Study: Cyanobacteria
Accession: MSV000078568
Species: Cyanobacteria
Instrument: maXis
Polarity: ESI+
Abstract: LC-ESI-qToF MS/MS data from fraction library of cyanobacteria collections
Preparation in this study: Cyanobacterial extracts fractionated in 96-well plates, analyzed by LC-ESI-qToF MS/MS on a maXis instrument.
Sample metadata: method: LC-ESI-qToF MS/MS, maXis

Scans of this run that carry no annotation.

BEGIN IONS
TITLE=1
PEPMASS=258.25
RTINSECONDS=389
258.28 100
256.26 14
169.94 8
107.06 8
174.05 8
240.14 7
255.79 7
238.12 7
141.09 7
237.90 7
159.09 7
258.24 7
97.06 6
122.97 6
119.08 6
129.84 6
248.21 6
164.61 6
211.99 6
162.97 6
206.71 6
219.11 5
END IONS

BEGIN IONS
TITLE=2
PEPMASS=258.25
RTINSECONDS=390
258.28 100
163.15 8
222.66 8
218.61 7
206.62 7
184.05 7
206.07 7
240.13 7
146.59 6
235.61 6
95.11 6
219.10 6
207.87 6
242.13 6
190.05 6
219.08 6
256.12 6
240.27 5
85.02 5
178.99 5
237.00 5
254.04 5
END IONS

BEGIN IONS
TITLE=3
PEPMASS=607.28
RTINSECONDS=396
607.35 100
585.33 24
585.84 23
605.42 19
586.83 18
168.10 17
588.85 17
580.32 14
520.29 12
470.76 12
586.33 12
527.31 11
587.44 11
585.41 11
270.18 10
407.72 10
464.25 10
470.88 10
243.95 9
600.84 9
560.77 9
590.37 9
END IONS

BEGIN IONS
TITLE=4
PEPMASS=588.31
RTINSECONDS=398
588.37 100
243.17 32
382.74 19
395.74 19
370.26 13
228.12 11
313.21 10
579.87 10
566.37 9
156.10 9
355.21 9
396.25 8
532.33 8
168.10 7
531.83 7
579.37 7
128.10 6
157.11 6
533.33 6
100.12 6
383.24 6
440.31 5
END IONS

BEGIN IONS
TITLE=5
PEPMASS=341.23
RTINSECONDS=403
341.27 100
186.17 11
339.24 9
76.07 8
301.07 8
341.11 8
201.14 7
214.01 7
341.17 7
341.22 7
216.62 7
206.93 7
167.01 7
269.26 7
301.14 7
207.10 7
297.96 7
230.96 6
270.33 6
339.10 6
215.03 6
269.93 6
END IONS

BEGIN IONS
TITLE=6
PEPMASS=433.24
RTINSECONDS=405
433.29 100
431.27 18
226.95 13
358.15 10
252.35 8
394.36 8
409.22 7
433.18 7
331.31 7
285.25 7
379.56 7
336.68 7
348.26 7
364.92 7
383.07 7
412.21 7
149.10 7
335.22 7
264.43 6
350.89 6
354.43 6
357.35 6
END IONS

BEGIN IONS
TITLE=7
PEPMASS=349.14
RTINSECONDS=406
349.18 100
349.23 11
200.32 4
325.88 4
271.33 4
218.90 3
177.93 3
68.30 3
347.07 3
280.64 3
338.60 3
291.08 3
308.09 3
208.99 3
212.09 3
129.85 3
222.61 3
136.92 3
188.99 3
270.32 3
347.18 3
348.87 3
END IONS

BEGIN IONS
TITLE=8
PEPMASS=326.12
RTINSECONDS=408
326.16 100
326.38 15
286.32 12
119.09 10
255.22 7
267.26 7
235.42 6
268.87 6
271.63 6
232.03 6
259.94 6
112.37 6
172.00 6
302.96 6
71.36 6
196.12 6
158.93 5
184.63 5
249.26 5
59.02 5
147.38 5
235.19 5
END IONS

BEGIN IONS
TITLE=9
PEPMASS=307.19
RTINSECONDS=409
307.22 100
305.21 6
305.16 5
172.11 3
288.56 2
228.19 2
174.11 2
93.05 2
218.91 2
255.89 2
285.41 2
222.59 2
286.14 2
307.00 2
243.59 2
251.07 2
265.90 2
273.10 2
304.19 2
144.82 2
250.11 2
279.08 2
END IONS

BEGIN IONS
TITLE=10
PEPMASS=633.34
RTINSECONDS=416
307.22 100
349.18 58
350.18 33
308.23 31
349.24 12
224.54 9
310.34 8
85.55 8
345.25 8
348.19 7
517.09 7
630.58 7
206.02 7
220.94 7
226.95 7
320.17 7
350.13 7
572.78 7
347.19 7
348.83 7
349.12 6
565.13 6
END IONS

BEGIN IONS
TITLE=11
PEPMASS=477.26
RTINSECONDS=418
477.32 100
475.33 13
368.85 11
447.03 11
265.11 10
425.54 10
333.12 10
334.13 10
369.20 9
385.24 9
184.99 9
412.03 8
475.26 8
158.96 8
407.05 8
451.71 7
126.09 7
430.18 7
245.11 7
474.75 7
335.45 7
337.15 7
END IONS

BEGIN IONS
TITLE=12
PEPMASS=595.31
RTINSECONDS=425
307.23 100
308.23 74
595.38 24
309.23 24
243.17 12
243.94 10
212.14 9
210.15 9
305.93 9
100.11 8
271.25 8
310.19 8
70.62 7
235.14 7
368.10 7
574.38 7
288.92 7
307.17 7
313.21 7
94.38 7
168.29 7
226.95 7
END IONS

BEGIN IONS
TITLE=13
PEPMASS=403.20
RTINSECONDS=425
403.25 100
307.22 17
95.09 5
123.42 4
363.21 3
401.26 3
373.21 3
312.95 3
241.18 3
338.16 3
234.20 3
197.18 3
267.31 3
403.31 3
286.20 3
308.23 3
362.92 3
220.88 2
334.91 2
318.11 2
345.00 2
285.14 2
END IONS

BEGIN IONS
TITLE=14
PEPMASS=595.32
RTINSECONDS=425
308.23 100
307.22 86
595.38 33
243.17 14
309.23 12
244.17 10
311.18 9
525.17 9
538.85 9
390.25 8
547.93 8
168.11 8
195.09 8
389.77 8
310.19 7
410.81 7
356.27 7
476.13 7
158.96 7
228.13 7
401.21 7
573.37 7
END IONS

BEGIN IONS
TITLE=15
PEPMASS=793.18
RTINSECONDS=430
793.28 100
486.18 23
694.21 21
447.13 16
226.95 15
416.16 14
696.19 14
381.07 13
695.22 12
674.80 12
510.21 11
414.15 11
458.12 11
381.81 10
638.26 10
685.48 10
522.11 10
694.00 10
409.08 9
446.16 9
553.12 9
597.11 9
END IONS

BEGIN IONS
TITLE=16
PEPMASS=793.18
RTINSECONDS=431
793.28 100
447.14 19
694.21 14
486.19 10
648.21 9
226.95 6
416.16 6
443.19 6
448.13 6
522.11 5
507.36 5
449.16 5
695.20 5
726.80 5
272.08 5
369.89 5
405.24 4
487.18 4
345.06 4
388.16 4
390.10 4
454.05 4
END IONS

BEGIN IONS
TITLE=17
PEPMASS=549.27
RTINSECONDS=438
549.34 100
263.13 9
235.13 7
546.44 7
154.05 6
217.08 6
140.96 5
288.92 5
220.94 5
501.07 5
384.85 5
532.49 5
504.06 5
324.81 5
368.89 5
174.94 5
194.94 5
473.83 5
545.00 5
305.21 4
543.21 4
547.29 4
END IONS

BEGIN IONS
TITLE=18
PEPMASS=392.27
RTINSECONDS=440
392.31 100
221.17 59
374.30 28
236.16 21
192.14 17
150.09 17
375.30 17
278.21 13
222.18 10
220.17 10
250.18 10
327.23 9
392.19 9
178.12 9
220.94 9
280.84 8
264.19 8
276.19 8
137.09 7
102.70 7
177.33 7
261.17 7
END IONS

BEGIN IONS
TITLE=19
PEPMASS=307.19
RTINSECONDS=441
307.22 100
305.16 15
305.21 9
266.01 5
198.95 4
157.11 4
273.41 4
225.48 4
259.24 4
173.11 4
188.02 4
129.07 4
281.58 4
286.23 4
191.15 4
298.81 4
116.04 3
307.11 3
158.88 3
244.95 3
144.88 3
194.19 3
END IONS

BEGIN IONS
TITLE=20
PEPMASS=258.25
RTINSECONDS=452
258.28 100
256.27 15
178.99 10
213.12 9
216.24 8
79.49 8
61.27 8
97.97 8
135.06 7
175.80 7
179.12 7
103.73 7
103.07 7
222.65 7
170.01 6
219.09 6
142.96 6
216.59 6
233.91 6
256.14 6
258.18 6
171.31 5
END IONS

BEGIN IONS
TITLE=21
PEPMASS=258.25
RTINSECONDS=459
258.28 100
256.26 39
214.96 6
133.10 6
78.14 5
135.05 5
118.75 5
130.96 5
256.20 5
212.24 4
232.94 4
102.94 4
164.07 4
61.88 4
237.14 4
256.31 4
83.97 4
256.23 4
186.92 4
256.16 4
258.17 4
133.97 4
END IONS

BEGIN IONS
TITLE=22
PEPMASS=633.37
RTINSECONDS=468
633.45 100
226.95 59
362.92 57
430.91 43
235.14 17
288.92 16
498.90 15
631.43 15
358.64 10
591.80 10
190.61 10
432.85 10
349.15 9
498.84 9
307.22 9
544.78 9
630.20 9
302.20 9
336.94 9
356.68 9
601.39 9
172.06 9
END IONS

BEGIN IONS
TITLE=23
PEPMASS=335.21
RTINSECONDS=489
335.26 100
335.22 27
333.21 17
216.40 10
257.09 9
313.58 9
232.95 9
333.24 9
335.18 9
180.37 8
236.18 8
148.09 8
292.15 8
223.15 7
333.17 7
335.16 7
197.02 7
295.21 7
300.14 7
319.18 7
320.29 7
152.95 7
END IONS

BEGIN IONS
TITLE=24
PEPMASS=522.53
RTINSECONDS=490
522.60 100
520.36 11
520.57 8
313.18 5
169.19 5
226.96 5
485.28 5
232.60 5
281.91 5
518.82 5
522.74 5
415.60 5
362.74 5
519.37 5
497.28 4
518.31 4
178.63 4
199.10 4
486.31 4
503.14 4
519.34 4
522.26 4
END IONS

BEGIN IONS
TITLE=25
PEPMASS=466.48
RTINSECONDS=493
466.53 100
422.99 8
357.19 7
443.28 7
463.26 6
466.31 6
442.21 6
226.94 5
262.95 5
288.92 5
464.37 5
167.03 5
108.43 5
216.93 5
346.06 5
351.31 5
383.15 5
394.92 5
353.28 4
464.30 4
END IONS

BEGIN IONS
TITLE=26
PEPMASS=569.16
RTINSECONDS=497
569.23 100
226.95 31
569.31 14
158.96 8
430.91 8
389.18 7
435.25 6
291.14 6
362.93 6
519.52 6
387.73 6
569.34 6
337.17 5
566.33 5
198.03 5
311.28 5
416.17 5
292.89 5
504.85 5
533.84 5
435.86 5
500.19 5
END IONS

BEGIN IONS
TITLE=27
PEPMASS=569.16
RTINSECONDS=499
569.23 100
158.97 14
567.33 8
288.92 7
65.43 7
362.92 7
228.96 7
430.91 7
279.11 6
294.94 6
371.16 6
399.08 6
459.07 5
458.27 5
535.27 5
418.90 4
569.00 4
370.22 4
520.07 4
567.10 4
264.27 4
305.91 4
END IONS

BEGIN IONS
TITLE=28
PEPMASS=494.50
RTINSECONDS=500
494.57 100
288.92 18
226.95 9
491.26 7
492.55 7
337.30 6
242.28 5
364.35 5
150.09 5
383.27 5
303.11 5
346.86 5
350.90 5
135.05 5
232.30 5
454.33 4
289.91 4
389.56 4
423.92 4
356.91 4
491.31 4
494.50 4
END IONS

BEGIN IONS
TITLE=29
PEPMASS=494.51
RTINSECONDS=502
494.57 100
288.92 18
226.96 5
492.43 5
366.52 5
471.14 5
438.55 5
416.52 5
278.22 5
452.54 5
242.29 4
398.26 4
486.32 4
475.80 4
356.91 4
235.06 4
289.92 4
291.76 4
453.38 4
492.54 4
390.90 4
494.33 4
END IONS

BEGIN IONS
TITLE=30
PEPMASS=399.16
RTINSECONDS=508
399.21 100
399.31 6
356.14 6
130.16 5
319.26 5
398.81 5
270.89 5
225.17 5
357.15 5
221.96 5
298.23 5
364.35 5
365.14 5
266.25 5
242.93 4
339.03 4
233.86 4
379.31 4
397.29 4
283.27 4
399.46 4
143.14 4
END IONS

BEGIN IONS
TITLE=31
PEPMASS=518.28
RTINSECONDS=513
518.34 100
516.39 72
515.36 65
515.40 64
270.31 24
237.19 23
352.77 23
227.96 22
451.21 22
308.88 21
320.88 21
391.76 21
448.83 21
459.34 21
463.28 21
472.31 21
292.30 20
324.90 20
308.23 20
382.86 20
137.14 19
450.02 19
END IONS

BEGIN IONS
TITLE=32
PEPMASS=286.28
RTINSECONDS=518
286.31 100
284.30 16
268.30 6
217.11 4
250.62 4
242.82 4
220.94 4
233.08 3
232.10 3
265.90 3
66.96 3
148.96 3
161.13 3
286.22 3
46.74 3
56.22 3
254.82 3
123.12 3
141.07 3
131.20 3
156.10 3
286.18 3
END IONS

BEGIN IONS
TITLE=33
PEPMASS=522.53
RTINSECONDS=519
522.60 100
271.32 6
270.31 5
520.31 5
398.57 4
481.46 4
242.90 4
100.08 3
299.69 3
522.66 3
185.89 3
519.53 3
166.02 3
520.58 3
482.17 3
166.09 3
261.78 3
108.95 3
314.23 3
522.46 3
172.11 3
397.88 3
END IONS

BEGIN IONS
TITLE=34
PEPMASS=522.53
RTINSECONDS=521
522.60 100
519.34 4
385.18 4
272.32 4
155.19 4
222.09 3
407.32 3
253.88 3
520.33 3
423.21 3
415.16 3
421.25 3
243.09 3
409.57 3
417.06 3
433.21 3
522.87 2
520.58 2
END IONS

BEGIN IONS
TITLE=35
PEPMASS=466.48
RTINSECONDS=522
466.53 100
466.82 14
243.28 8
226.95 6
463.32 5
328.09 5
221.15 5
461.26 5
411.67 4
466.37 4
141.97 4
331.93 4
466.28 4
247.43 4
466.32 4
425.15 4
452.63 4
220.94 4
302.94 4
223.17 4
270.32 4
463.28 4
END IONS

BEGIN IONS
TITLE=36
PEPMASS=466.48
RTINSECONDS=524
466.54 100
466.32 11
242.29 9
466.45 6
265.96 6
421.20 6
263.12 6
313.21 6
243.94 5
441.96 5
188.11 5
213.39 5
243.29 5
386.56 5
463.78 5
226.95 5
270.31 5
352.31 5
377.58 5
373.21 5
466.82 4
466.86 4
END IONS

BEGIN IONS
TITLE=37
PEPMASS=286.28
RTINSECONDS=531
286.31 100
284.29 99
283.77 4
220.93 4
83.85 3
51.11 3
66.22 3
174.18 3
274.50 3
147.12 3
231.41 3
253.10 3
151.11 3
268.30 3
200.45 3
261.15 3
194.42 2
116.10 2
128.11 2
286.07 2
88.51 2
237.59 2
END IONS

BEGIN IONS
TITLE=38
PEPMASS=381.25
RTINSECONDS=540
381.30 100
109.10 18
258.26 10
267.17 8
110.10 7
145.94 7
323.70 7
147.94 7
210.11 7
100.73 7
120.99 7
133.08 6
194.94 6
253.05 6
128.95 6
239.24 6
314.21 6
313.20 6
127.11 6
226.95 6
299.89 5
273.03 5
END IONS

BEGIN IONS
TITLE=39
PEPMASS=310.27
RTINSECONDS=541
310.31 100
275.27 20
293.28 14
308.22 12
310.24 10
176.03 10
197.08 10
125.09 10
107.97 10
163.15 9
109.10 9
270.28 9
121.11 8
158.96 8
142.13 8
105.07 8
164.15 8
97.10 8
198.22 8
308.12 8
310.17 8
197.02 7
END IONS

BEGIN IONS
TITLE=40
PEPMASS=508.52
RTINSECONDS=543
508.58 100
304.90 11
306.91 8
225.12 7
506.36 6
371.17 6
377.27 6
440.97 6
447.22 6
505.38 6
508.42 6
431.17 5
242.28 5
258.27 5
306.89 5
369.01 5
395.23 5
429.90 5
465.26 5
474.30 5
469.15 5
243.93 5
END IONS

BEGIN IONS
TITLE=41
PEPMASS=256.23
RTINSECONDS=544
256.26 100
240.27 4
125.06 4
219.14 4
194.88 4
161.97 4
197.57 3
126.10 3
110.08 3
239.14 3
173.82 3
233.02 3
75.72 3
180.99 3
240.55 3
115.07 3
164.36 3
256.23 3
232.02 3
143.34 3
173.32 3
181.16 3
END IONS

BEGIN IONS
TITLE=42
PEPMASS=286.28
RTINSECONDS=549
286.31 100
284.30 15
130.68 5
183.21 4
268.14 4
235.20 4
286.13 4
286.23 4
167.10 4
177.12 4
180.01 4
283.92 4
94.18 4
286.18 4
159.52 4
220.01 4
135.03 4
269.30 4
217.11 3
233.90 3
270.12 3
126.00 3
END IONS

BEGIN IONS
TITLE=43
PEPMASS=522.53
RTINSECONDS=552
522.60 100
270.32 2
520.58 2
522.43 1
522.52 1
238.10 1
226.95 1
518.20 1
424.17 1
190.03 1
520.54 1
413.26 1
385.11 1
116.03 1
317.89 1
522.71 1
239.14 1
518.85 1
326.80 1
450.45 1
496.22 1
519.33 1
END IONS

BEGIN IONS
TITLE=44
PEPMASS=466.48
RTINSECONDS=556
466.53 100
466.32 5
226.95 2
463.77 2
288.93 2
463.29 2
219.45 2
447.01 2
242.28 2
257.23 2
324.97 2
270.33 2
286.85 2
463.40 2
429.93 2
464.24 2
184.89 2
237.11 2
243.01 2
260.94 2
300.45 2
214.25 2
END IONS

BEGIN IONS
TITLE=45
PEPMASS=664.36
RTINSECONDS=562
664.44 100
226.96 18
662.45 15
661.43 15
385.23 13
311.29 12
661.95 10
661.39 9
428.27 8
177.11 8
634.78 8
163.13 7
243.94 7
627.35 7
566.91 7
664.21 7
266.17 7
430.91 7
507.29 7
664.56 7
349.24 7
362.92 7
END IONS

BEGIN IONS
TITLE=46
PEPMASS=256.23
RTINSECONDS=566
256.26 100
240.26 4
216.06 4
237.19 4
112.03 4
207.17 4
188.98 3
148.90 3
178.99 3
203.00 3
216.90 3
238.26 3
173.27 3
192.92 3
155.14 3
223.48 3
247.71 3
95.08 3
243.04 3
209.74 3
143.47 3
254.10 3
END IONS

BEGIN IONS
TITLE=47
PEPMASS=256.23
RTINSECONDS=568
256.26 100
100.27 9
137.14 9
237.77 9
254.17 8
244.05 8
241.44 7
128.11 7
178.99 7
252.31 7
163.15 7
254.08 7
149.67 6
99.51 6
256.19 6
189.99 6
213.92 6
245.85 6
256.12 6
66.23 6
179.91 6
184.99 6
END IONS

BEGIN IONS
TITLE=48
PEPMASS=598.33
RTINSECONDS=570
598.40 100
226.95 6
595.91 6
362.93 5
596.37 5
265.16 4
588.41 4
595.37 4
158.09 4
311.31 4
596.58 4
530.82 4
587.91 4
166.09 4
118.08 4
596.67 4
596.42 4
254.15 3
326.87 3
355.27 3
363.92 3
579.36 3
END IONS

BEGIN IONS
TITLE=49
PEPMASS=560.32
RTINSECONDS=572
560.39 100
288.91 9
558.57 8
524.35 6
503.42 6
282.17 5
359.86 5
468.23 5
521.09 5
478.37 5
235.13 4
255.14 4
538.67 4
261.92 4
158.96 4
387.26 4
448.27 4
558.39 4
345.18 4
415.31 4
492.28 4
224.08 4
END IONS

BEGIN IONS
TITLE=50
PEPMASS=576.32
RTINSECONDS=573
576.38 100
573.40 8
565.89 8
574.41 7
573.91 6
226.95 5
492.93 5
576.04 5
573.85 4
438.86 4
574.01 4
540.32 4
84.93 4
238.92 4
369.15 4
374.90 4
533.49 4
545.84 3
565.43 3
430.93 3
253.88 3
390.16 3
END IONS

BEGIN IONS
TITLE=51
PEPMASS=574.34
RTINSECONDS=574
574.39 100
404.31 98
494.55 96
158.98 94
506.76 94
291.19 92
173.14 90
369.19 90
471.30 88
505.10 88
191.11 87
278.17 85
330.24 85
346.79 85
220.93 81
439.24 81
221.14 79
464.23 77
482.75 77
565.39 77
572.57 77
574.51 77
END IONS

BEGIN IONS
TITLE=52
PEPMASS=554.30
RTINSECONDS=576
554.37 100
552.39 8
554.45 6
132.97 5
321.19 5
543.39 5
199.63 5
144.08 5
219.09 4
156.14 4
228.96 4
551.33 4
113.13 4
551.06 4
420.84 4
499.99 4
509.99 4
373.88 4
524.85 4
437.25 3
188.11 3
422.89 3
END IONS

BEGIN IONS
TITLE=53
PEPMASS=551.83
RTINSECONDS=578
417.24 100
417.74 84
231.20 79
133.09 75
419.23 75
549.33 75
425.36 74
135.09 72
166.96 69
551.89 69
270.21 67
346.93 67
276.15 66
277.18 66
367.28 64
400.81 64
531.40 64
413.90 62
220.95 61
298.91 61
430.83 61
534.55 61
END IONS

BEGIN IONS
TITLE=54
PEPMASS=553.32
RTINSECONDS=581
553.38 100
551.34 12
551.41 10
551.61 10
357.25 9
542.91 9
550.63 9
489.80 9
546.94 8
518.55 7
550.36 7
550.49 7
551.26 7
371.10 6
507.57 6
414.79 6
553.63 6
416.20 6
520.57 6
267.23 6
287.20 6
323.29 6
END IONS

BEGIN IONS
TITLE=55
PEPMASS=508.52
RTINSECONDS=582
508.58 100
306.89 7
492.47 5
384.23 4
506.35 4
413.27 4
505.32 4
450.82 4
331.25 4
336.26 4
397.23 3
232.13 3
226.95 3
430.46 3
460.18 3
442.58 3
265.14 3
331.80 3
508.46 3
415.23 3
492.53 3
210.11 3
END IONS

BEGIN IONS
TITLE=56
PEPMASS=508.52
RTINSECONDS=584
508.58 100
504.29 5
210.11 5
232.14 5
372.57 5
501.52 5
254.15 5
133.09 5
289.78 5
480.26 5
182.48 4
247.98 4
436.62 4
254.95 4
256.30 4
288.14 4
226.95 4
139.14 4
220.94 4
270.30 4
487.33 4
171.99 4
END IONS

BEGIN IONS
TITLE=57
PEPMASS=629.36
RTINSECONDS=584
629.44 100
629.52 10
271.15 7
343.18 7
535.93 7
626.20 7
158.96 7
558.85 6
312.29 6
598.89 6
627.38 6
494.39 6
224.07 6
301.13 6
502.36 6
627.22 6
218.91 6
226.94 6
356.91 6
502.30 6
599.42 6
425.91 5
END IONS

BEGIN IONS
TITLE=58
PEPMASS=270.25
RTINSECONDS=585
270.28 100
99.03 9
213.14 9
173.96 8
129.08 8
102.94 7
132.98 7
160.13 7
97.10 6
202.98 6
140.11 6
214.21 6
270.24 6
83.48 6
206.87 6
268.26 5
END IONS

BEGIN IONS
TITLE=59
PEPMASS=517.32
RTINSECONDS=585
517.39 100
226.95 9
378.91 8
517.28 8
517.54 8
182.09 6
265.17 6
192.13 6
496.86 6
517.23 6
268.30 5
362.93 5
481.83 5
514.40 5
265.21 5
293.20 5
235.14 5
449.11 5
515.37 4
END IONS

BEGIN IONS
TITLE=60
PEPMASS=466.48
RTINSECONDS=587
466.53 100
242.28 10
463.78 8
214.25 6
199.12 5
133.09 5
409.65 5
163.79 5
384.24 4
150.97 4
262.18 4
329.26 4
425.23 4
411.22 4
466.37 4
272.32 4
378.81 3
464.38 3
182.90 3
464.29 3
201.09 3
327.93 3
END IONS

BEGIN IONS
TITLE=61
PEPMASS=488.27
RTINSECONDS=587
488.33 100
486.37 17
413.27 16
421.26 11
464.11 11
282.97 10
390.86 10
404.97 9
477.83 9
457.23 9
206.12 9
418.87 8
486.56 8
321.15 8
488.26 8
198.11 8
226.95 8
440.80 7
194.12 6
485.34 5
END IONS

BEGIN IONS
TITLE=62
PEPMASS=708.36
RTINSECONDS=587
413.27 100
708.45 52
493.32 18
414.27 16
519.33 14
520.34 12
199.15 9
319.26 9
466.52 8
706.49 8
175.03 8
345.02 7
414.20 7
123.08 7
362.93 7
693.52 7
232.91 6
302.81 6
439.88 6
642.91 6
317.07 6
365.12 6
END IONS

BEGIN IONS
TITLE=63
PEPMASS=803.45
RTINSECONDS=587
413.27 100
414.27 28
226.95 22
301.14 14
415.27 14
803.49 10
522.60 10
226.76 9
265.69 9
284.01 8
557.36 8
754.33 8
269.96 8
158.96 8
660.82 8
512.81 8
362.92 7
733.58 7
516.86 7
735.50 7
499.40 7
535.27 7
END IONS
